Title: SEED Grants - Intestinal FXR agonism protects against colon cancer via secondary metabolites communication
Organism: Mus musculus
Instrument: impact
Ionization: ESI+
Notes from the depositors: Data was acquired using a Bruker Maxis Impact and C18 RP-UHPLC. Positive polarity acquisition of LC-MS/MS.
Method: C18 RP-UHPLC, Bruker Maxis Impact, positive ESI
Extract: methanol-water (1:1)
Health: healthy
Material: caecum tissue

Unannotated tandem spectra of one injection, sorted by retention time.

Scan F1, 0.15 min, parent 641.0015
602.0216 100
582.0109 52
567.1046 33
490.3044 33
485.1965 33
459.8316 34
455.9941 46
451.0186 31
356.0099 34
301.0304 44
178.0424 34
140.0682 31
120.9872 44

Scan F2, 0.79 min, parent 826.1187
623.0319 12
622.0289 100
205.0974 9
188.0703 33

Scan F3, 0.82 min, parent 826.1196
623.0317 13
622.0286 100
205.0968 8
188.0702 30

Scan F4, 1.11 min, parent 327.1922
327.1927 100
288.9057 7
267.1778 8
266.1635 8
265.1551 7
213.1234 15
192.0610 6
172.9857 9
165.1049 7
151.0869 14
146.0977 6
138.0926 7
110.0488 6
95.0867 6

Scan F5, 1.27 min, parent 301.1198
301.1171 100
281.1508 10
273.1353 8
257.1329 8
255.1169 15
196.1182 11
195.0837 8
195.0096 8
179.0874 7
169.9947 7
153.0340 7
149.0126 9
143.1010 6
128.0701 7

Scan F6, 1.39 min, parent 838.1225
623.0269 14
622.0312 100
218.1002 4
217.0988 18
144.0809 12

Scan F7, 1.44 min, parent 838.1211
644.0179 6
624.0234 6
623.0312 13
622.0272 100
420.1393 5
218.1065 7
217.0956 20
145.0819 5
144.0815 15

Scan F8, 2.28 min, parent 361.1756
361.1752 100
359.2499 6
299.1349 7
273.1421 6
247.1173 6
225.1637 16
214.1260 8
213.1280 6
180.0997 11
162.9679 8
152.0943 7
127.0538 6
123.0896 6
105.0325 6

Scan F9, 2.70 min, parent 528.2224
486.7473 5
486.2408 7
456.7188 5
363.0845 5
362.0818 18
344.0853 5
269.1298 5
164.0559 92
156.0763 4
151.0805 5
150.0770 100
136.0613 34
133.0444 5

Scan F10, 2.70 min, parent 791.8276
704.3614 7
667.8085 18
667.2845 22
666.7790 36
501.7721 7
486.2407 12
424.1028 8
369.1269 7
363.0919 16
362.0845 100
344.0816 11
226.1202 10
166.0978 9
150.0772 68

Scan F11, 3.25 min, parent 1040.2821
1040.2927 13
860.2146 24
699.1627 18
698.1641 33
578.1064 36
555.1141 16
554.1127 43
537.1092 31
536.1021 100
434.0691 21
410.0718 11
392.0603 34
374.0550 12
213.0539 13

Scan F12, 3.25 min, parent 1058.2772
1056.2657 43
876.1959 18
555.1156 21
554.1127 58
537.1029 37
536.0997 81
411.0783 17
410.0679 58
409.0573 15
408.0528 50
393.0571 26
392.0578 100
213.0533 19
145.0495 21

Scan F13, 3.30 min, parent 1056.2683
1056.2645 30
877.2021 9
876.2003 27
715.1502 9
714.1479 23
570.1057 4
553.0999 9
552.0939 29
410.0598 5
409.0572 20
408.0528 100
390.0428 9
348.0837 7

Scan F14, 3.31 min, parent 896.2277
894.2126 8
554.1136 6
552.0985 6
411.0711 6
410.0715 17
408.0541 22
394.0678 5
393.0635 18
392.0600 100
358.0732 6
332.0909 8
213.0548 13
145.0488 19
127.0400 10

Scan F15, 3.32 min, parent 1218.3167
1218.3202 44
1039.2583 8
1038.2527 16
877.2036 19
876.2001 43
716.1546 15
715.1530 29
714.1494 100
553.0972 6
552.0955 25
535.0866 7
534.0845 25
408.0543 11
390.0423 31

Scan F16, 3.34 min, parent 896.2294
896.2240 29
894.2108 36
876.1992 7
715.1439 6
714.1453 19
553.1012 10
552.0951 27
520.1210 7
410.0538 12
409.0554 19
408.0538 100
392.0594 7
390.0431 17
348.0849 25

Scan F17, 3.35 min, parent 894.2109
894.2115 32
876.2015 5
715.1511 5
714.1477 13
553.0969 5
552.0956 18
410.0529 6
409.0557 20
408.0533 100
390.0419 9
374.0648 6
348.0857 14

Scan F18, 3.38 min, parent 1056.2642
1056.2649 53
1038.2549 7
877.2031 14
876.2007 34
716.1515 11
715.1523 30
714.1487 100
553.1019 6
552.0958 24
535.0878 9
534.0861 29
408.0539 15
391.0475 10
390.0427 42

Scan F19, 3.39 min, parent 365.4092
349.0924 17
348.0868 100
202.1080 17
191.0371 15
182.9951 16
177.0095 25
170.9958 21
170.0309 25
152.0729 16
146.9973 22
143.0003 24
139.0136 16
137.0581 19
95.0539 17

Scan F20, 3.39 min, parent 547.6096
423.0803 13
392.0438 9
391.0479 17
390.0423 100
374.0695 7
363.0541 6
348.0781 5
321.0480 9
261.0308 8
257.0276 7
239.0520 5
237.0118 5
158.0849 5
137.0587 6

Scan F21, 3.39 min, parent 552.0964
552.0973 43
408.0515 13
391.0484 24
390.0433 100
374.0646 33
348.0898 38
311.1308 10
308.1076 11
275.1816 12
255.0632 10
249.1028 11
245.0784 12
198.9817 10
175.1111 14

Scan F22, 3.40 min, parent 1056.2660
1056.2662 55
877.2022 11
876.2045 45
716.1555 9
715.1495 36
714.1474 100
696.1401 6
553.0969 9
552.0959 32
535.0901 7
534.0843 31
408.0555 19
391.0451 8
390.0429 48

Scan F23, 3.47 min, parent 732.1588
732.1631 17
552.0895 16
540.6116 5
430.1625 7
409.0621 10
408.0522 100
391.0470 16
390.0429 47
374.0677 30
349.0848 11
348.0853 43
136.0787 5
116.0720 7
112.0593 7

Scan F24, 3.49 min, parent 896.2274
896.2223 53
894.2115 11
716.1514 11
715.1505 33
714.1478 100
696.1315 6
553.0989 17
552.0964 42
535.0878 11
534.0829 39
408.0549 29
392.0531 10
391.0446 24
390.0407 92

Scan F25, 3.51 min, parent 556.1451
556.1426 43
393.0803 24
392.0764 100
375.0701 5
374.0636 27
350.0944 4
349.0897 13
348.0863 55

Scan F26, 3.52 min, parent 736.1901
622.0280 10
555.1118 10
554.1111 34
536.0997 35
408.0540 11
393.0616 32
392.0581 100
390.0436 14
375.0529 9
374.0479 48
358.0675 16
332.0890 23
147.0634 12
145.0467 11

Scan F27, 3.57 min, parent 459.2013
390.0432 8
374.0696 11
348.0842 11
334.1102 5
274.0931 18
261.0873 5
185.1070 22
168.0801 6
167.0891 11
166.0859 100
158.0940 5
148.0742 6
126.0938 4

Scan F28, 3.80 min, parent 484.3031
484.3030 100
466.2903 25
464.3161 15
438.2906 17
420.2807 19
401.6544 12
393.1853 11
300.1919 11
228.0784 11
217.1427 11
197.1207 11
156.0743 41
136.0778 11
110.0705 42

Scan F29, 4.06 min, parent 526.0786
526.0795 25
409.0506 9
408.0561 13
391.0471 27
390.0417 100
375.0659 6
374.0665 32
351.0986 7
349.0869 9
348.0872 22
233.1127 6
224.0667 6
132.0882 6
124.0545 6

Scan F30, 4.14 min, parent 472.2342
184.1058 15
183.1022 100
182.0952 14
110.0710 5

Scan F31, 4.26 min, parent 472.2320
184.1056 19
183.1022 100
182.0956 12

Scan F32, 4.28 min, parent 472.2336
470.3292 5
345.1455 13
301.1535 6
184.1041 10
183.1033 100
182.0938 13
135.1177 6

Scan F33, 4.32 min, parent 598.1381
598.1389 25
553.1002 5
552.0962 9
408.0509 10
392.0428 6
391.0466 21
390.0430 100
374.0632 17
348.0871 15

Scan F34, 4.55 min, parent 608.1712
608.1695 100
606.2375 1
606.1763 7
594.1470 1
565.1633 2
564.1486 1
551.1576 2
550.1596 7
549.1579 24
533.1193 1
505.1291 2
492.1260 2
261.0878 1
180.1018 4

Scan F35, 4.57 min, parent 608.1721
608.1707 100
606.1730 7
593.1512 3
565.1501 4
564.1426 2
550.1616 9
549.1585 41
549.0820 2
547.1649 3
505.1349 5
493.1231 2
492.1208 7
186.1217 3
110.0685 3

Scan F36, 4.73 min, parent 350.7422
349.0879 20
348.0853 100
330.0733 21
329.0691 13
321.0762 5
304.0962 15
302.0815 9
288.0685 5
287.0684 11
275.0692 6

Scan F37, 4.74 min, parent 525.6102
525.6074 26
522.3986 12
504.3894 10
487.3780 9
486.3802 16
353.0766 31
352.0712 100
349.0904 15
348.0859 89
331.0750 10
330.0709 21
304.0959 14
302.0802 11
287.0688 19

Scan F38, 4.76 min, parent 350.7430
350.7426 11
349.0904 17
348.0870 100
344.0726 8
331.0766 9
330.0760 26
329.0667 16
304.0959 19
302.0786 14
293.0720 10
287.0741 18
286.0845 9
275.0648 9
233.1888 10

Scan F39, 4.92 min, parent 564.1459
564.1447 100
562.1520 4
507.1396 3
506.1367 20
505.1315 65
503.1388 5
446.1181 5

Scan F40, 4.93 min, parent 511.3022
511.3023 100
509.2858 14
495.3062 10
460.3229 8
407.2835 8
331.2059 6
290.1378 6
229.2023 6
175.1516 6
149.0933 8
136.0642 7
129.1034 9
118.0854 8
106.0770 6

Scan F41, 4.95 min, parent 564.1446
564.1454 100
562.1522 4
525.3143 3
507.1452 4
506.1351 20
505.1315 63
503.1340 4
446.1186 5

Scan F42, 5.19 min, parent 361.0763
349.0906 19
348.0862 100
330.0730 5
328.0581 4
304.0989 7
302.0806 6

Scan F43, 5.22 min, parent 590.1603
590.1603 100
588.1664 5
533.1529 2
532.1500 19
531.1472 50
529.1519 3
472.1314 4

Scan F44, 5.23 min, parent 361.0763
350.0929 4
349.0904 13
348.0862 100
330.0789 5
328.0572 6
304.0942 7

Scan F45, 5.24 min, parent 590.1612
590.1602 100
588.1643 6
533.1531 3
532.1495 19
531.1474 58
529.1497 3
472.1339 4

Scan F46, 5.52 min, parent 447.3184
447.3191 100
445.2838 16
444.2893 36
431.3138 10
430.2995 8
413.3046 8
410.3157 9
289.2164 13
278.0107 8
271.2072 19
237.0901 9
201.1268 8
146.0723 10
133.1056 7

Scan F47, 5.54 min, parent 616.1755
616.1756 100
614.1802 6
559.1694 3
558.1664 16
557.1628 44
555.1642 3
498.1479 3

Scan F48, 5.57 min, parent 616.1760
616.1754 100
614.1794 6
559.1680 3
558.1659 17
557.1625 49
555.1659 3
498.1489 3

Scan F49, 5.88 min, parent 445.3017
445.3026 100
443.2732 5
428.2090 6
257.1878 5
217.1586 6
200.1606 5
192.1117 6
184.0692 6
157.1001 7
149.1315 5
147.1172 7
137.0994 5
121.0989 6
109.1008 7

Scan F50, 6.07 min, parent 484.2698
484.2766 47
482.3598 11
481.3376 16
468.3482 11
407.3272 11
339.2701 10
259.2407 12
255.2088 13
211.1339 100
197.1167 58
196.1088 17
185.0816 10
147.1152 18
107.0851 12

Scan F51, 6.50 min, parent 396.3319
382.2754 8
322.2526 7
296.2924 100
199.0354 6
195.1221 7
189.0704 5
189.0038 6
185.0063 6
173.1302 8
159.1132 5
140.9827 7
135.0773 13
133.1045 8
133.0854 12

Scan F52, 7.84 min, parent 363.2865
363.2834 32
223.0235 37
211.0249 31
191.0023 46
189.0084 58
185.0112 53
169.0141 33
166.9995 54
157.0147 47
153.9922 44
142.9801 40
140.9830 100
132.9938 32
131.0003 52

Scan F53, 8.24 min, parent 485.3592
485.3587 100
483.3209 4
468.3096 2
467.3129 6
375.1718 4
319.2688 2
303.1237 2
205.0466 2
191.0314 2
188.0423 5
187.0362 21
184.9497 2
173.1304 3
172.1469 2

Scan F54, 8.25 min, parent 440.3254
440.3238 100
392.3179 11
227.1411 6
195.0096 6
189.0079 10
179.0702 7
168.0061 7
163.1860 5
158.0357 7
154.0820 7
150.0613 6
147.1152 5
118.9686 7
111.0773 6

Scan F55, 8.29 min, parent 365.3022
365.3008 100
363.2998 8
251.0480 8
207.1004 6
177.0239 6
170.9924 10
169.0168 6
164.9920 6
162.9688 7
149.0127 24
146.9946 7
131.0867 7
130.9962 6
79.0563 7

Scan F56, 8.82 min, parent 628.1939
371.1013 19
359.0271 24
357.0687 15
356.0693 30
355.0691 100
303.0223 12
300.0610 18
299.0608 54
285.0095 21
281.0534 10
266.9985 16
225.0423 30
223.0639 44
167.0565 16

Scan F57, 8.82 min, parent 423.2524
213.0407 21
203.0214 27
191.0003 30
189.0054 100
185.0097 53
177.0053 38
176.9883 29
174.9881 82
173.0116 29
170.9939 48
167.0365 23
163.0278 21
148.9586 23
145.0166 27

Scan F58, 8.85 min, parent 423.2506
395.2315 25
203.0234 26
199.0250 26
191.0046 25
189.0049 83
185.0094 37
181.0528 22
176.9878 22
174.9891 100
173.0100 46
170.9966 33
167.0358 26
160.9921 24
158.9965 27

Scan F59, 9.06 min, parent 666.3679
623.3193 7
622.3127 35
621.3078 100
566.2512 6
565.2459 12
510.1910 10
509.1840 39
454.1272 6
453.1214 11
433.1527 17
335.1781 10
279.1145 11
271.2038 8
223.0506 14

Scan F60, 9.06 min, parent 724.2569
686.2296 12
685.2301 47
684.2364 28
683.2322 100
669.2035 4
667.1983 9
101.0703 6
